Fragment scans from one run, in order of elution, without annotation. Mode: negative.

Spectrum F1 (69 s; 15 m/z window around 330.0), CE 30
strong (>30%): 123.0 226.1 230.1 270.1 274.9 292.9 329.1
medium (5-30%): 190.9 215.0 216.9 227.1 310.9 314.0 318.0

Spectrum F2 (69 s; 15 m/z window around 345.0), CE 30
strong (>30%): 55.9 82.4 85.3 86.2 87.3 119.0 133.5 139.0 147.3 208.8 220.9 246.1 253.7 262.3

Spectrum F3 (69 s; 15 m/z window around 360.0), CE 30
strong (>30%): 57.5 59.7 61.1 71.7 79.3 91.8 129.1 171.1 226.9 236.9 302.2 348.9 356.9 358.8

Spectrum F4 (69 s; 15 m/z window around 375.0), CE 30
strong (>30%): 88.4 91.8 95.2 107.6 131.9 145.0 258.7 275.5 299.9 305.1 315.3 332.8

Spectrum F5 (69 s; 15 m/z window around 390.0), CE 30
strong (>30%): 141.0
medium (5-30%): 52.4 55.8 58.9 62.3 77.6 85.6 90.6 149.7 162.2 175.0 177.1 319.2 319.7

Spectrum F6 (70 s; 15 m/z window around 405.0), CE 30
strong (>30%): 274.9 292.9
medium (5-30%): 63.4 71.8 91.8 104.8 112.6 179.5 226.6 231.8 249.4 275.0 377.5 390.6

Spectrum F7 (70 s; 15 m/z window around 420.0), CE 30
strong (>30%): 53.0 55.1 55.2 55.8 74.9 82.7 89.3 135.6 154.1 173.3 173.7 176.5 176.5 232.8

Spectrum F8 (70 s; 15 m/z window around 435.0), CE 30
strong (>30%): 51.2 54.7 76.7 96.8 98.7 132.9 162.0 295.5 363.7

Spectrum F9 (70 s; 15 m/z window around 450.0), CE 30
strong (>30%): 53.0 134.4

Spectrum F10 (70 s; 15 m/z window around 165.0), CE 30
strong (>30%): 91.0 121.0 125.0 131.0 154.9 164.9
medium (5-30%): 95.0 103.0 108.0 119.0 133.0 150.9 152.0 153.0

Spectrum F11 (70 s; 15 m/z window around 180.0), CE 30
strong (>30%): 119.0 147.0 154.9
medium (5-30%): 77.0 91.0 135.0 150.9 155.9 156.9 164.9 168.9 173.0 175.0 178.9

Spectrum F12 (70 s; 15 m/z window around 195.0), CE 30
strong (>30%): 91.0 119.0 164.9 168.9 194.9
medium (5-30%): 105.0 149.0 150.9 155.0 176.9 176.9 178.9 190.9 192.9

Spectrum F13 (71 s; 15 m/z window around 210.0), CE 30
strong (>30%): 181.0
medium (5-30%): 91.0 119.0 144.0 149.0 153.0 163.0 164.9 177.0 182.0 183.0 192.9 194.9 204.0

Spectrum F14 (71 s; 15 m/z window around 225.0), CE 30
strong (>30%): 196.9
medium (5-30%): 91.0 119.0 147.0 150.9 164.9 168.9 178.9 192.9 198.9 210.9 222.9 224.9 224.9

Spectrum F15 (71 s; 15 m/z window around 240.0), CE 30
strong (>30%): 91.0 154.9 164.9 177.0 192.9 194.9 196.9 210.9 212.9 214.9 222.9 224.9 237.0 238.9

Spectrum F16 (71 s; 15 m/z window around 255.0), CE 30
strong (>30%): 147.0 210.9 214.9 238.9
medium (5-30%): 119.0 164.9 190.9 192.9 212.9 220.9 224.9 248.9 252.9 255.2

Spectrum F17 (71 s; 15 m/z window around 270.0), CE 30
strong (>30%): 119.0 147.0 175.0
medium (5-30%): 91.0 116.9 164.9 190.9 192.9 214.9 220.9 224.9 238.9 248.9 256.9

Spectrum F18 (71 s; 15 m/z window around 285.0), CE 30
strong (>30%): 119.0 147.0 175.0 183.0 190.9 214.9 224.9 226.1 270.1 280.9 285.1
medium (5-30%): 131.0 208.9 236.9

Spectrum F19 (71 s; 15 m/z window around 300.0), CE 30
strong (>30%): 147.0 175.0 190.9 214.9
medium (5-30%): 119.0 149.0 159.1 164.9 183.0 222.9 230.9 256.9 286.9 299.1

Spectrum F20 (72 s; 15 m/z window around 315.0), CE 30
strong (>30%): 141.7 179.1 183.0 190.9 214.0 216.0 236.9 256.9 288.9 298.9 302.9 313.1
medium (5-30%): 91.6 97.6

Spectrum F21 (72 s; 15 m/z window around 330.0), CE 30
strong (>30%): 123.0 215.0 270.1 274.9 292.9 329.1
medium (5-30%): 91.8 216.9 226.1 230.1 238.9 274.0 275.9 318.0

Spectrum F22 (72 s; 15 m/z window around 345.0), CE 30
strong (>30%): 54.5 56.6 64.0 99.0 100.8 119.8 139.0 181.0 185.4 279.4 338.9

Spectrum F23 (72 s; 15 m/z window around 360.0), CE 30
strong (>30%): 55.7 117.3 203.0 211.2 304.1 344.8 358.8

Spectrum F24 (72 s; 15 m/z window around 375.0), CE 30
strong (>30%): 50.1 69.4 95.7 104.8 107.6 130.2 168.2 263.7 310.4 358.8

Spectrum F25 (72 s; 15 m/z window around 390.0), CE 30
strong (>30%): 141.0
medium (5-30%): 61.1 71.0 91.8 104.5 119.8 137.6 184.0 213.3 260.8 376.9

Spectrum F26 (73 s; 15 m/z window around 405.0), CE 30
strong (>30%): 274.9 292.9
medium (5-30%): 64.5 80.5 91.8 130.0 227.8 240.5 268.5 275.9 276.9 283.1 345.3 389.1

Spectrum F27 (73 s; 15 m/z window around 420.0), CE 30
strong (>30%): 50.6 51.7 54.9 55.7 58.4 67.8 72.4 91.8 120.0 255.2 276.8 311.5 344.5

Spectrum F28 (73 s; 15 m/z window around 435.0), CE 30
strong (>30%): 91.8 95.8 97.7 100.5 117.7 175.3 185.4 190.0 225.2 255.3 283.3 357.4 366.9 384.8

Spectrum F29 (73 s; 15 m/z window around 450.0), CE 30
strong (>30%): 51.9 75.6 96.2 145.2 170.5 175.0 175.4 248.6 319.2 328.3

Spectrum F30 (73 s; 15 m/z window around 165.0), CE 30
strong (>30%): 91.0 103.0 121.0 131.0 150.9 154.9 164.9
medium (5-30%): 95.0 108.0 119.0 125.0 128.0 133.0 153.0

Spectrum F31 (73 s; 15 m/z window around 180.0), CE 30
strong (>30%): 119.0 147.0 154.9
medium (5-30%): 91.0 135.0 149.0 150.9 155.9 156.9 164.9 168.9 173.0 175.0 178.9

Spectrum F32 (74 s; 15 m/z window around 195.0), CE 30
strong (>30%): 91.0 164.9 168.9 194.9
medium (5-30%): 105.0 119.0 149.0 150.9 155.0 176.9 176.9 178.9 190.9 192.9

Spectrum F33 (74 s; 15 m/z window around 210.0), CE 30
strong (>30%): 181.0
medium (5-30%): 119.0 135.0 144.0 149.0 153.0 163.0 164.9 177.0 182.0 183.0 194.9 204.0 207.0

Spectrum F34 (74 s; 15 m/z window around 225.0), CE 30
strong (>30%): 196.9
medium (5-30%): 91.0 119.0 147.0 150.9 164.9 168.9 178.9 192.9 197.9 210.9 222.9 224.9 224.9

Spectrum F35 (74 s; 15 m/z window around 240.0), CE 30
strong (>30%): 91.0 147.0 154.9 164.9 168.9 192.9 194.9 196.9 206.9 210.9 212.9 222.9 224.9 237.0

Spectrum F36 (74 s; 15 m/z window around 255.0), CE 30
strong (>30%): 147.0 210.9 214.9 238.9
medium (5-30%): 119.0 164.9 175.0 181.0 192.9 208.9 220.9 224.9 252.9 255.2

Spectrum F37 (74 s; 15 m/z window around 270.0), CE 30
strong (>30%): 119.0 147.0 175.0
medium (5-30%): 80.0 116.9 123.0 164.9 190.9 192.9 220.9 224.9 238.9 248.9 256.9

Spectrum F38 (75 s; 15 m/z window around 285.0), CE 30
strong (>30%): 147.0 175.0 214.9 222.9 226.1 236.9 270.1 280.9 285.1
medium (5-30%): 131.0 164.9 190.9 278.9 283.3

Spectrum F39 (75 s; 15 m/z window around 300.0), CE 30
strong (>30%): 147.0 175.0 214.9 299.1
medium (5-30%): 119.0 119.9 146.8 159.1 164.9 183.0 190.9 192.9 256.9 260.9

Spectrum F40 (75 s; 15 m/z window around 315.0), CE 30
strong (>30%): 183.0 190.9 214.0 288.9 298.9 311.1 313.1
medium (5-30%): 103.7 125.7 206.8 226.9 241.6 252.2 256.9

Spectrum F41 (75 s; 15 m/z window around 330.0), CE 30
strong (>30%): 123.0 270.1 274.9
medium (5-30%): 91.8 119.0 190.9 215.0 226.1 230.1 238.9 276.9 292.9 314.0 329.1

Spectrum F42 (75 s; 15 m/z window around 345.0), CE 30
strong (>30%): 60.9 65.0 69.2 80.5 81.7 91.8 102.9 138.5 139.0 142.7 167.0 206.4 266.9 274.9

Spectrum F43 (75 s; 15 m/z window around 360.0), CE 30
strong (>30%): 50.8 52.1 55.9 58.2 68.0 70.9 91.8 99.6 123.0 178.4 216.1 318.9

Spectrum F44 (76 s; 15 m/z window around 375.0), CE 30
strong (>30%): 55.2 71.7 91.8 147.9 178.1 242.6 303.6 358.8

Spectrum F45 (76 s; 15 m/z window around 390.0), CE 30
strong (>30%): 54.8 63.5 69.8 79.9 109.6 134.6 141.0 178.0 261.0 324.0
medium (5-30%): 50.9 53.7 54.8

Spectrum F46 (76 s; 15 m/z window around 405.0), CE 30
strong (>30%): 274.9 292.9
medium (5-30%): 70.8 86.0 91.8 112.9 130.7 140.8 168.1 191.8 215.5 275.9 297.6 339.1

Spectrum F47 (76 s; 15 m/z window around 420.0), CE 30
strong (>30%): 50.4 56.5 56.5 57.9 58.6 64.9 138.3 178.0 184.6 230.1 230.6 386.8

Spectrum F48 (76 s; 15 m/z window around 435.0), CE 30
strong (>30%): 91.6 98.6 108.2 117.6 120.3 127.2 127.4 143.6 147.3 189.9 300.1 331.8 339.8 397.3

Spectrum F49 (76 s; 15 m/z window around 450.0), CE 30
strong (>30%): 50.5 62.5 74.3 77.5 82.2 106.7 126.5 271.7 421.4

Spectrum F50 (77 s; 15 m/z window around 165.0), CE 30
strong (>30%): 91.0 103.0 121.0 150.9 154.9 164.9
medium (5-30%): 95.0 108.0 119.0 125.0 128.0 131.0 133.0 153.0

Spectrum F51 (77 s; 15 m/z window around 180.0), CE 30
strong (>30%): 119.0 147.0 154.9
medium (5-30%): 91.0 135.0 150.9 155.9 156.9 164.9 168.9 169.0 173.0 175.0 178.9

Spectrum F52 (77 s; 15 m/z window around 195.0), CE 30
strong (>30%): 91.0 150.9 164.9 178.9 194.9
medium (5-30%): 75.0 105.0 119.0 149.0 155.0 168.9 176.9 176.9 190.9

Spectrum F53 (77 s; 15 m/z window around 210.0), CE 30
strong (>30%): 181.0
medium (5-30%): 91.0 119.0 135.0 149.0 153.0 164.9 168.9 177.0 182.0 183.0 194.9 204.0 207.0

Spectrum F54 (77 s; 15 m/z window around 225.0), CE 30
strong (>30%): 196.9
medium (5-30%): 91.0 119.0 147.0 150.9 164.9 168.9 178.9 192.9 197.9 210.9 222.9 224.9 224.9

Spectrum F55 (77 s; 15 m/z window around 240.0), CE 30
strong (>30%): 91.0 154.9 156.9 164.9 192.9 194.9 196.9 210.9 212.9 214.9 222.9 224.9 237.0 238.9

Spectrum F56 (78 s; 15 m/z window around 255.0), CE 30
strong (>30%): 147.0 210.9 214.9 238.9
medium (5-30%): 119.0 164.9 175.0 190.9 192.9 220.9 222.9 224.9 252.9 255.2

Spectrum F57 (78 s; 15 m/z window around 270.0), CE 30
strong (>30%): 119.0 147.0 175.0
medium (5-30%): 91.0 164.9 190.9 192.9 214.9 220.9 224.9 238.9 248.9 252.9 256.9

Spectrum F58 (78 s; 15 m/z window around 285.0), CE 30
strong (>30%): 147.0 190.9 214.9 270.1 285.1
medium (5-30%): 131.0 175.0 220.9 222.9 226.1 236.9 250.9 280.9 283.3

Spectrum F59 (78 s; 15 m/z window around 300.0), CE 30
strong (>30%): 147.0 175.0 214.9
medium (5-30%): 119.0 159.1 162.8 183.0 185.6 190.9 224.9 256.9 278.9 286.9 299.1

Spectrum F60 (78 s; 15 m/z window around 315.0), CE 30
strong (>30%): 183.0 190.9 214.0 288.9 313.1
medium (5-30%): 96.3 169.4 177.6 242.2 252.4 289.9 302.5 306.9 311.1

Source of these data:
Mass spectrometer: Thermo Q Exactive Orbitrap
This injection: run type: standard; method: negative ion mode, C18 reversed phase; material: small molecule standard mixes; chromatography: Reversed phase; Thermo Hypersil GOLD aQ C18 (100 x 2.1mm,1.9um); sample source: standards (STD); pulldowngroup: standards
Project: The native small molecule interaction landscape of transcription factors and essential enzymes in E. coli
